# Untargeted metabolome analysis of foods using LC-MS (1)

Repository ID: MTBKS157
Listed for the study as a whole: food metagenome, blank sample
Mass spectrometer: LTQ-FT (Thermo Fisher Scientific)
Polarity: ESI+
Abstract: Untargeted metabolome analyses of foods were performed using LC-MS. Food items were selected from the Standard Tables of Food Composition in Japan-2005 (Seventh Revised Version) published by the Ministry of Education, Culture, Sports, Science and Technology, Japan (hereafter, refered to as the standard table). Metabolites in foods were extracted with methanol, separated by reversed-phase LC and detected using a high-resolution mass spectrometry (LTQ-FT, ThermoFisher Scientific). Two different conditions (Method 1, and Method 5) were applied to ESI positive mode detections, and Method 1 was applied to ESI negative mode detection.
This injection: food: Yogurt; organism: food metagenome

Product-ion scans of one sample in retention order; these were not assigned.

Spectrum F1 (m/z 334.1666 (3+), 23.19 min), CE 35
191.057: 10
219.056: 8
238.651: 7
313.550: 8
318.696: 36
319.367: 32
322.623: 31
328.390: 8
383.337: 18
391.982: 100
392.933: 9
427.887: 35
436.712: 16
448.790: 8
457.503: 51
458.347: 9
483.322: 5
492.510: 45

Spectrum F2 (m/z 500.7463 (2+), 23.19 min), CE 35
355.313: 26
391.856: 100
392.497: 44
428.003: 39
474.377: 14
476.353: 23
492.132: 65
493.044: 18
525.389: 37
636.427: 30
646.427: 21
654.400: 69
655.422: 21
782.520: 75
783.495: 80
784.483: 23
854.490: 50
855.462: 20

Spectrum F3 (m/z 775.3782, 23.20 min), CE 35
413.164: 4
512.338: 7
514.192: 4
523.158: 9
524.363: 8
530.287: 8
531.291: 9
541.293: 100
542.263: 44
559.297: 99
560.379: 43
561.348: 9
562.403: 5
593.505: 4
611.365: 11
740.487: 4
757.334: 13
758.482: 9

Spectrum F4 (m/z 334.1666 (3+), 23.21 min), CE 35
191.032: 9
218.995: 11
313.258: 7
318.756: 37
319.374: 24
322.768: 32
328.448: 18
383.263: 15
383.988: 8
392.072: 100
392.961: 12
427.985: 33
436.980: 24
457.564: 57
458.459: 7
492.571: 40
493.525: 9
525.453: 7

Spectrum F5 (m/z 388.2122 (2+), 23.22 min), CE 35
171.013: 4
379.332: 100
605.424: 27
676.455: 4

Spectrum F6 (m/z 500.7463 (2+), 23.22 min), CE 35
355.311: 15
383.439: 11
392.007: 100
428.072: 25
476.231: 12
492.136: 41
492.926: 11
525.472: 24
636.407: 20
637.467: 11
646.381: 13
654.355: 38
655.426: 18
782.479: 38
783.501: 48
784.425: 24
854.495: 26
855.534: 18

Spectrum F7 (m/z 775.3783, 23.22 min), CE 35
357.305: 9
375.178: 6
512.261: 8
523.160: 10
524.336: 10
530.371: 7
531.230: 13
541.325: 91
542.350: 60
559.289: 100
560.387: 59
561.195: 12
562.275: 7
605.448: 7
629.456: 6
657.394: 7
757.348: 6
758.429: 12

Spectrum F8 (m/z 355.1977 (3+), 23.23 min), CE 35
166.070: 6
229.953: 3
247.092: 4
313.767: 6
322.499: 5
325.728: 3
331.535: 8
334.077: 44
403.272: 3
409.488: 76
446.302: 6
450.846: 8
451.497: 3
473.982: 8
482.997: 100
487.951: 5
496.821: 8
497.464: 4

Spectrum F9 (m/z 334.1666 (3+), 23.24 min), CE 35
191.077: 11
219.090: 8
318.884: 54
319.697: 7
322.788: 39
328.477: 17
383.159: 9
383.860: 10
392.043: 100
392.930: 14
427.993: 31
428.940: 7
436.685: 12
437.493: 11
448.928: 9
457.585: 49
458.526: 9
492.548: 35

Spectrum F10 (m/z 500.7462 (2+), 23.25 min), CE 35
355.331: 18
392.067: 100
392.860: 20
427.767: 18
428.454: 17
449.929: 24
492.161: 38
493.047: 38
525.330: 27
636.408: 16
646.454: 18
654.377: 35
655.477: 24
782.505: 42
783.508: 70
784.568: 27
854.522: 29
855.509: 23

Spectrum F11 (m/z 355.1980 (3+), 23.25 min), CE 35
166.116: 13
223.723: 7
229.865: 9
313.758: 10
322.464: 7
328.214: 6
331.669: 17
334.083: 65
340.385: 5
409.442: 100
446.317: 11
447.347: 6
450.921: 15
474.024: 7
482.902: 90
483.604: 50
487.955: 7
496.893: 10

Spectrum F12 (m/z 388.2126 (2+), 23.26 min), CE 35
379.361: 100
605.445: 27

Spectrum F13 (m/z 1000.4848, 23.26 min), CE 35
355.236: 8
468.355: 4
525.387: 11
610.532: 5
628.664: 5
636.572: 12
654.542: 9
755.376: 8
765.348: 27
782.523: 11
783.558: 70
826.565: 5
836.562: 10
853.970: 16
854.572: 100
965.575: 5
982.519: 44
983.644: 19

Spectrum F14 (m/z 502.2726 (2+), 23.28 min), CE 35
391.779: 18
392.427: 24
393.107: 13
428.538: 16
432.408: 15
435.852: 23
441.226: 35
450.044: 100
492.617: 36
493.586: 50
525.431: 14
654.442: 14
655.503: 20
783.559: 22
784.473: 25
785.517: 24
818.561: 13
855.604: 15

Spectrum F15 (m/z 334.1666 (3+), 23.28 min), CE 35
190.983: 9
218.876: 9
313.072: 10
318.944: 52
319.708: 18
322.803: 47
328.516: 15
383.100: 8
383.818: 14
392.036: 100
392.816: 18
427.847: 16
428.569: 17
436.923: 18
449.608: 10
457.697: 58
492.559: 30
493.436: 8

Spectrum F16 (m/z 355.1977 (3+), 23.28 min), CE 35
165.956: 9
229.961: 5
247.116: 5
313.911: 5
331.669: 12
334.091: 37
343.620: 3
400.915: 3
403.289: 4
409.509: 73
446.308: 8
451.131: 12
474.088: 7
483.009: 100
484.008: 5
487.992: 4
497.051: 13
661.522: 3

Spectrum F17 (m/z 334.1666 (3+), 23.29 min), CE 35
191.095: 9
219.071: 10
319.226: 52
320.014: 22
323.030: 43
326.261: 14
328.685: 34
329.297: 23
383.510: 22
392.335: 100
393.295: 11
428.286: 29
429.165: 10
437.296: 19
449.882: 57
457.994: 54
459.069: 9
493.012: 43

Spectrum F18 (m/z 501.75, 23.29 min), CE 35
218.101: 7
219.030: 10
355.226: 18
383.111: 8
392.044: 100
393.092: 17
428.478: 12
432.277: 14
435.892: 32
441.175: 22
449.867: 64
474.556: 9
476.252: 20
483.359: 8
484.287: 8
492.144: 53
492.876: 12
493.479: 30

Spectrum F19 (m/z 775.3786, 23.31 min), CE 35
490.317: 4
505.420: 4
512.851: 4
523.292: 18
531.249: 14
541.312: 100
559.320: 90
561.330: 17
656.359: 4
757.368: 7

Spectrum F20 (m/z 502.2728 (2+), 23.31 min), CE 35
392.202: 23
392.808: 7
427.312: 10
432.503: 19
436.025: 38
440.887: 15
441.491: 27
449.974: 100
492.801: 25
493.650: 44
654.500: 9
655.515: 15
656.491: 8
783.494: 13
784.564: 15
785.502: 16
818.485: 16
819.675: 8

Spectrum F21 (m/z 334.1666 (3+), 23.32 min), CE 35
309.855: 9
319.010: 37
319.798: 30
323.028: 29
323.660: 12
326.116: 12
328.687: 23
329.347: 48
383.558: 16
392.178: 85
393.047: 29
428.172: 26
428.882: 9
437.161: 14
449.798: 100
457.764: 38
458.599: 29
492.976: 33

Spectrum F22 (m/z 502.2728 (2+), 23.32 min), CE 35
392.669: 5
423.488: 5
427.090: 7
432.432: 14
436.064: 40
441.153: 36
441.887: 14
450.009: 100
450.891: 9
493.580: 48
494.496: 5
542.390: 8
655.635: 5
656.493: 5
713.413: 5
785.627: 12
818.531: 14
819.625: 6

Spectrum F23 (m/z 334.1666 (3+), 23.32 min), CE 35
319.186: 5
319.962: 9
323.384: 9
326.234: 6
329.299: 60
392.066: 10
393.036: 13
441.096: 6
450.001: 100
458.267: 6
458.999: 3
493.345: 5

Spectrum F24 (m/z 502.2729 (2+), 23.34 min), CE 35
392.601: 6
427.041: 10
428.004: 5
432.385: 24
436.107: 33
441.189: 43
441.837: 9
449.959: 100
459.074: 6
493.336: 48
494.075: 21
542.514: 7
655.486: 10
656.546: 7
689.505: 5
782.479: 5
785.460: 18
818.536: 20

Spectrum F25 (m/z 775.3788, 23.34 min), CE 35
470.037: 3
490.435: 3
523.334: 18
531.341: 8
541.359: 82
559.272: 100
561.223: 14
656.279: 4
757.446: 15

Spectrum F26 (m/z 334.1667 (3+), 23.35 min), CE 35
319.240: 10
320.101: 7
323.269: 15
329.139: 38
329.758: 4
383.544: 6
392.135: 28
393.055: 17
400.916: 4
428.345: 6
437.390: 7
441.173: 10
449.821: 100
457.904: 20
458.966: 9
483.849: 4
492.781: 5
493.503: 7

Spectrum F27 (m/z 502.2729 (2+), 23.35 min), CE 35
427.112: 11
432.271: 10
432.978: 7
436.058: 38
441.152: 53
442.007: 16
443.384: 9
449.880: 100
450.597: 70
484.538: 7
493.591: 66
494.508: 10
524.451: 7
542.458: 10
656.637: 8
713.320: 8
785.473: 17
818.526: 17

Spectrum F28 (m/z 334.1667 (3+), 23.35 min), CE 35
319.201: 4
320.073: 5
323.210: 4
323.913: 4
329.346: 58
392.039: 5
393.169: 9
441.209: 6
449.960: 100
458.617: 8
493.520: 3

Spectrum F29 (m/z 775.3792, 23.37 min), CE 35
490.235: 5
496.182: 6
513.162: 3
523.374: 17
531.145: 6
541.348: 100
559.340: 97
561.340: 8
757.483: 9

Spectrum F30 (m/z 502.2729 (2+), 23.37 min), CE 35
423.599: 6
427.083: 10
432.192: 12
435.971: 27
441.121: 37
441.902: 14
449.979: 100
450.961: 11
484.769: 4
493.577: 48
494.421: 9
542.390: 5
656.488: 4
689.437: 6
713.429: 5
785.542: 13
818.520: 10
819.558: 10

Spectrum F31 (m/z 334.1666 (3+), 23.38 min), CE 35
320.067: 8
323.075: 3
323.815: 7
329.436: 69
393.102: 5
441.140: 8
450.014: 100
459.128: 4

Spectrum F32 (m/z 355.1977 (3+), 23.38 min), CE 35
166.131: 11
229.814: 6
247.029: 5
322.480: 10
328.239: 5
331.498: 17
334.079: 62
343.326: 5
349.343: 11
400.562: 5
409.486: 94
438.488: 5
446.332: 8
450.912: 14
473.650: 7
483.052: 100
483.945: 23
497.119: 9

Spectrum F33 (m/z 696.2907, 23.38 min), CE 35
290.259: 5
329.327: 5
434.410: 4
451.334: 6
452.289: 20
458.282: 13
475.286: 17
504.426: 4
532.288: 7
536.222: 6
550.139: 5
587.723: 8
616.697: 8
623.278: 6
642.784: 14
661.115: 14
678.143: 100
678.794: 9

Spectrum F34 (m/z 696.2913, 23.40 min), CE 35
329.270: 7
458.240: 10
474.889: 10
493.148: 14
503.982: 5
514.307: 10
516.209: 8
532.461: 8
573.391: 10
587.276: 6
678.190: 100
679.225: 16

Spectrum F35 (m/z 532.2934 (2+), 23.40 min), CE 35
166.152: 10
201.116: 10
304.201: 9
456.059: 9
478.869: 18
482.967: 44
488.095: 59
496.858: 8
500.523: 100
523.541: 26
656.296: 12
657.247: 22
661.654: 22
662.545: 10
717.483: 13
817.443: 59
818.635: 15
845.565: 23

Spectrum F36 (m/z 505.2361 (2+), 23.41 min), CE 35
204.129: 15
451.536: 4
496.372: 16
603.498: 12
788.424: 32
806.483: 100

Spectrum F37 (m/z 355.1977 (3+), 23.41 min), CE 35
166.063: 10
229.760: 7
313.792: 7
331.633: 11
334.102: 42
347.338: 3
349.412: 6
409.513: 100
410.422: 8
423.349: 5
446.327: 8
451.054: 9
473.930: 5
483.001: 85
483.890: 10
484.500: 4
488.138: 6
497.057: 8

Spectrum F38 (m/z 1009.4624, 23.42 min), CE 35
497.336: 4
514.242: 4
528.996: 3
603.454: 44
663.328: 4
711.358: 39
734.141: 4
752.588: 9
770.366: 6
788.266: 33
806.536: 7
902.532: 7
991.384: 100

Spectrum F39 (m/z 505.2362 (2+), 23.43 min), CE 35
204.055: 19
496.349: 17
496.973: 4
603.394: 18
683.367: 3
788.444: 49
806.470: 100

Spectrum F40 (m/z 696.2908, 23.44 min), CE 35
289.974: 3
451.287: 11
452.354: 5
458.221: 14
475.220: 16
493.139: 42
544.052: 5
567.752: 5
581.621: 17
584.833: 9
587.466: 10
588.549: 9
678.206: 100
678.964: 6
688.529: 16

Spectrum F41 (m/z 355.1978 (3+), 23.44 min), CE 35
166.024: 11
247.027: 6
313.874: 8
322.359: 7
325.829: 4
331.596: 11
334.066: 50
349.523: 7
401.115: 5
409.491: 90
410.592: 6
446.321: 9
451.070: 10
474.159: 8
483.059: 100
483.901: 14
488.141: 7
497.043: 15

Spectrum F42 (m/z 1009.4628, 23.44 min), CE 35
489.580: 4
568.376: 4
603.325: 54
604.444: 3
621.360: 4
622.519: 3
693.464: 5
694.473: 4
711.342: 24
752.375: 6
770.150: 4
771.495: 5
788.452: 19
806.398: 13
949.518: 4
991.411: 100

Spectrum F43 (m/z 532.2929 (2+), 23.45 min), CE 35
229.907: 7
304.082: 9
423.323: 7
456.184: 9
478.820: 18
482.898: 30
483.504: 16
488.004: 54
497.029: 7
500.464: 100
523.367: 18
657.357: 14
661.365: 17
717.500: 18
817.550: 64
818.646: 15
845.394: 25
846.236: 10

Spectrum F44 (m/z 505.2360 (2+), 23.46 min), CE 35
177.088: 3
204.071: 27
374.872: 10
446.837: 7
455.923: 8
457.079: 9
460.645: 11
462.627: 15
477.592: 8
493.185: 8
494.607: 6
496.305: 15
603.329: 24
633.191: 17
788.367: 40
806.528: 100

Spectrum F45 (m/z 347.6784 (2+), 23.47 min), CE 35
339.392: 100
451.431: 6
566.343: 25
567.479: 6

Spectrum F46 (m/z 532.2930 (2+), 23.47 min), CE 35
373.977: 9
391.756: 8
423.498: 20
478.940: 35
483.124: 47
487.950: 80
497.214: 21
500.557: 100
523.165: 11
523.912: 10
657.324: 32
661.484: 25
662.530: 13
718.752: 9
817.447: 64
818.671: 16
845.577: 19
846.692: 14

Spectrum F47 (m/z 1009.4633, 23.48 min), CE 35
497.431: 5
514.302: 3
591.136: 3
603.437: 37
622.505: 3
663.346: 6
675.468: 5
681.692: 3
710.574: 4
711.339: 29
734.245: 4
752.306: 9
753.355: 6
770.273: 3
771.481: 11
788.290: 29
806.598: 19
991.425: 100

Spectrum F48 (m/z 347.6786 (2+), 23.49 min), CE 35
274.242: 4
339.366: 100
451.456: 6
566.428: 18
567.488: 5

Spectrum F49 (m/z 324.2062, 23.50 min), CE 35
212.153: 4
268.223: 100

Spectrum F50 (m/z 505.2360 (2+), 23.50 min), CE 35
146.833: 5
168.050: 3
203.970: 32
496.204: 16
496.943: 18
603.409: 12
674.904: 5
788.383: 41
789.407: 30
806.400: 100
807.514: 29

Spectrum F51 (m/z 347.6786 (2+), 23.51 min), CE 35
274.303: 3
339.341: 100
340.277: 7
451.424: 7
566.379: 22
567.461: 5

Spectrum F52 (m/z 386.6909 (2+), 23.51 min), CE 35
237.056: 5
312.308: 14
321.356: 11
322.344: 10
368.825: 10
369.474: 4
377.930: 100
536.517: 10
537.398: 4
623.394: 6
641.500: 8

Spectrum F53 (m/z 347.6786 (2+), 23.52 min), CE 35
129.017: 4
265.556: 3
339.314: 100
451.310: 8
566.402: 25
567.450: 6

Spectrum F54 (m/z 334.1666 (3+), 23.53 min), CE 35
191.088: 18
219.056: 15
238.633: 9
312.592: 16
318.719: 59
319.427: 24
322.635: 50
383.393: 33
391.803: 100
392.448: 52
427.917: 51
436.740: 12
437.389: 9
457.449: 66
483.476: 12
492.350: 48
492.998: 16
636.522: 8

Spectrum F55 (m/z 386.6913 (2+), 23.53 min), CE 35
237.196: 5
303.188: 4
312.358: 21
321.226: 4
322.111: 5
368.957: 13
377.771: 100
378.415: 20
536.444: 18
537.516: 5
623.363: 4
641.509: 6

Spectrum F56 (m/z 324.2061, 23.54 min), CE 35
268.154: 100

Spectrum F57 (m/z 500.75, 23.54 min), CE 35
209.077: 5
355.349: 8
380.195: 7
383.294: 6
392.093: 100
392.790: 7
410.231: 5
419.168: 6
428.025: 28
437.362: 6
457.451: 7
460.340: 6
468.156: 6
468.838: 8
475.104: 7
476.253: 7
491.856: 30
492.579: 12

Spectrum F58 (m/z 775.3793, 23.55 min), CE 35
345.266: 7
446.051: 11
471.190: 10
490.500: 14
514.345: 6
515.401: 6
523.314: 12
524.359: 13
531.332: 7
541.378: 100
542.380: 80
559.275: 79
560.361: 58
562.194: 10
726.588: 7
740.413: 6
757.370: 7
758.450: 8

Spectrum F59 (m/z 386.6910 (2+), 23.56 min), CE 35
237.168: 6
312.441: 12
321.248: 10
322.340: 7
369.011: 11
377.882: 100
536.462: 10
641.464: 6

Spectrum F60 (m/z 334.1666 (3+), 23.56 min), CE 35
191.108: 12
218.922: 14
309.945: 7
312.581: 15
318.715: 50
319.443: 20
322.637: 35
325.150: 7
383.189: 16
391.945: 100
418.973: 6
427.910: 38
436.709: 21
448.255: 8
449.006: 8
457.458: 71
492.285: 31
492.967: 19
